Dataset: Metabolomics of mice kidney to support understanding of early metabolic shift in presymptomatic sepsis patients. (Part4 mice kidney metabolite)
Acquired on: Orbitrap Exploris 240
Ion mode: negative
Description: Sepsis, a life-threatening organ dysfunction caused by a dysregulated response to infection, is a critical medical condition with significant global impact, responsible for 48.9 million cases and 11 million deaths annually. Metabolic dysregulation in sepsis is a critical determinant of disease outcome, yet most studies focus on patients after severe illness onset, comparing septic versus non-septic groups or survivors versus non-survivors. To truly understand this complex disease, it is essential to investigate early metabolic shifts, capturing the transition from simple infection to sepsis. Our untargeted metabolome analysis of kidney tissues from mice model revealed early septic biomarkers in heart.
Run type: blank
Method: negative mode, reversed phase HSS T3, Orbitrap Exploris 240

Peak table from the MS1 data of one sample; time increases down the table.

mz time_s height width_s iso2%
557.871 802 3.3e4 7 -
157.968 802 3.1e4 6 -
464.164 802 2.9e4 11 -
231.871 802 2.7e4 16 -
187.889 802 2.7e4 5 -
512.829 802 2.5e4 5 -
175.962 803 7.3e4 46 -
157.863 803 3.9e4 40 -
611.717 803 3.7e4 17 -
519.777 803 3.5e4 3 -
678.795 803 3.1e4 7 -
164.836 803 3.0e4 9 -
493.819 803 2.5e4 7 -
591.762 803 2.4e4 7 -
187.861 803 2.9e4 5 -
218.868 803 2.7e4 6 -
227.887 803 2.6e4 3 -
747.692 804 3.0e4 7 -
182.902 804 2.9e4 6 -
398.140 805 3.8e4 14 -
594.838 805 3.4e4 27 -
417.848 805 3.2e4 8 -
227.901 805 3.2e4 65 -
466.796 805 2.5e4 7 -
322.888 805 5.2e4 8 -
790.695 805 3.4e4 8 -
393.894 805 3.1e4 9 -
325.906 805 2.9e4 14 -
261.881 805 2.6e4 4 -
222.901 806 4.8e4 178 -
530.805 806 3.3e4 4 -
254.891 806 3.2e4 10 -
433.871 806 2.4e4 5 -
195.855 807 3.8e4 18 -
398.887 807 3.7e4 47 -
686.751 807 3.6e4 18 -
251.938 807 3.4e4 14 -
203.074 807 3.2e4 10 -
270.970 807 2.7e4 6 -
160.893 807 2.6e4 7 -
